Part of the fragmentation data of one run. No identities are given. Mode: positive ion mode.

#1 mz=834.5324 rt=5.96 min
- 184.074 999
- 185.077 254
- 186.078 83
- 207.998 58
- 649.520 69
- 745.563 34
- 746.565 655
- 776.582 49
- 831.954 54

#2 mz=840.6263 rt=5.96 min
- 184.074 197
- 655.561 102
- 782.572 999
- 834.596 41
- 840.618 258

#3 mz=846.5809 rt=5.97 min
- 184.074 291
- 647.504 31
- 655.558 90
- 782.574 999
- 788.558 134
- 846.586 114

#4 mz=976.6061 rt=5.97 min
- 184.074 107
- 782.573 999
- 788.559 74
- 846.588 49
- 976.603 237

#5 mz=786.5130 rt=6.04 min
- 184.074 551
- 770.574 999
- 786.516 69

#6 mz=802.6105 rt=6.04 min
- 184.074 275
- 645.485 38
- 743.468 47
- 744.557 409
- 770.574 999
- 786.509 131
- 786.536 73
- 786.578 590

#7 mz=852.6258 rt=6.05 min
- 653.554 999
- 794.569 146
- 826.582 34
- 838.564 448

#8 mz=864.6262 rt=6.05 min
- 184.074 119
- 653.554 81
- 806.573 999
- 838.563 39
- 864.628 152

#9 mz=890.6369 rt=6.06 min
- 184.074 151
- 630.555 84
- 806.575 999
- 832.588 109
- 864.629 71

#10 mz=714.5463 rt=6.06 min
- 184.074 492
- 573.488 80
- 705.593 999
- 714.544 187

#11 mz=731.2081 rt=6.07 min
- 184.073 809
- 185.076 142
- 186.079 42
- 573.488 200
- 585.493 135
- 705.593 999
- 714.547 372
- 726.512 144

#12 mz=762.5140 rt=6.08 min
- 184.074 623
- 185.078 119
- 573.495 108
- 577.523 119
- 585.497 100
- 621.490 339
- 705.596 639
- 714.524 131
- 714.559 93
- 726.507 67
- 730.548 43
- 730.599 588
- 731.601 999
- 732.556 32
- 762.513 482

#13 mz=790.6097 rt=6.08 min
- 184.074 92
- 649.522 999
- 732.558 369

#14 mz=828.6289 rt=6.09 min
- 146.982 38
- 184.074 98
- 623.507 102
- 629.552 149
- 645.489 949
- 673.524 89
- 769.483 990
- 770.573 65
- 814.577 999
- 825.935 37

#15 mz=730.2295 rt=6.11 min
- 184.074 690
- 185.077 72
- 629.550 999

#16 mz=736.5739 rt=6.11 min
- 184.074 280
- 185.077 77
- 186.078 72
- 187.081 19
- 629.551 124
- 729.593 79
- 730.596 299
- 736.571 999

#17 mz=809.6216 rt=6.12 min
- 184.074 999
- 185.077 308
- 186.079 167
- 776.563 133
- 807.023 74

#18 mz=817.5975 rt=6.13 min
- 184.074 404
- 185.077 89
- 186.078 36
- 632.562 40
- 759.576 316
- 808.581 41
- 809.585 999
- 817.595 526

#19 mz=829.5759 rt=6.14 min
- 184.074 103
- 385.273 64
- 646.491 85
- 759.574 55
- 770.485 102
- 809.583 63
- 817.597 83
- 820.586 999

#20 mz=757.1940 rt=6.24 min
- 184.074 999
- 185.075 61
- 615.546 37
- 755.577 82
- 755.601 341

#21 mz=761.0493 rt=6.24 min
- 184.073 999
- 185.076 386
- 186.078 165
- 758.176 72

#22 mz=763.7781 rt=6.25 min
- 184.074 654
- 185.077 233
- 186.078 132
- 760.580 999

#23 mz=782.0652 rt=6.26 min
- 184.074 999
- 385.275 232
- 388.262 100
- 631.511 70
- 722.485 31
- 772.532 668
- 780.102 42

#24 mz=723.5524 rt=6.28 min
- 184.074 226
- 359.259 136
- 360.262 169
- 364.261 111
- 365.266 74
- 582.499 86
- 720.556 999

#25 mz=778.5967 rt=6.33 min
- 184.074 567
- 746.572 999

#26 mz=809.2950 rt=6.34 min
- 184.074 999
- 185.077 170
- 807.032 71

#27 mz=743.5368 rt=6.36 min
- 184.072 71
- 579.534 464
- 600.508 114
- 601.511 130
- 602.515 549
- 649.521 999
- 743.535 680

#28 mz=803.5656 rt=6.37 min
- 184.074 999
- 480.347 49
- 550.332 104
- 605.553 84
- 649.522 658
- 790.578 462

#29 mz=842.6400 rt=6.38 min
- 184.074 160
- 655.569 233
- 657.575 84
- 782.575 32
- 784.589 999
- 840.578 116
- 842.637 251

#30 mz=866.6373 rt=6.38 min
- 184.073 210
- 657.576 91
- 681.586 40
- 784.589 999
- 808.589 741
- 842.638 193
- 866.636 194

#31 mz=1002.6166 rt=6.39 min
- 184.074 108
- 681.581 35
- 784.588 260
- 808.588 999
- 842.632 40
- 866.634 145
- 1002.616 65

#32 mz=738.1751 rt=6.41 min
- 335.260 112
- 337.275 402
- 339.296 36
- 388.263 190
- 390.278 55
- 575.504 994
- 583.510 123
- 716.540 189
- 724.529 999

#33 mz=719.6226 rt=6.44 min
- 184.073 999
- 185.077 121
- 195.036 179
- 575.505 398
- 576.511 36
- 577.507 32
- 578.517 145

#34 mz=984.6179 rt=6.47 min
- 184.074 114
- 790.578 252
- 834.603 999
- 874.660 36
- 892.660 72
- 984.615 63

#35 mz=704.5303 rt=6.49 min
- 184.074 84
- 339.292 97
- 563.502 245
- 601.520 999
- 625.519 895

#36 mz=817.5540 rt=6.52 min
- 184.074 999
- 185.077 114
- 676.540 65
- 759.577 52
- 815.016 42

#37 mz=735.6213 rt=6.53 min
- 184.074 999
- 185.077 242
- 733.252 65

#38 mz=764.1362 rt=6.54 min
- 266.286 214
- 279.270 110
- 354.283 38
- 364.264 393
- 385.277 999
- 607.512 63

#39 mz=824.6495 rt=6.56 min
- 184.074 199
- 729.486 62
- 766.579 999
- 770.513 67
- 770.592 53
- 788.560 278

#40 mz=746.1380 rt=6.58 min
- 184.074 884
- 185.076 48
- 480.348 35
- 502.329 55
- 601.523 258
- 742.577 999

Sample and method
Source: Rattus norvegicus
Preparation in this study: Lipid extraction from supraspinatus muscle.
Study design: Rats received bilateral rotator cuff tears of the supraspinatus muscle. Muscle lipidomes were profiled at 0, 10, 30 and 60 days after surgery to follow changes over time.
This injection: time: 10 days after surgery; setting: right shoulder; health: rotator cuff tear; material: supraspinatus muscle
Data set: Metabolomics Workbench ST000666 - GNPS - Rat Rotator Cuff Lipidomics
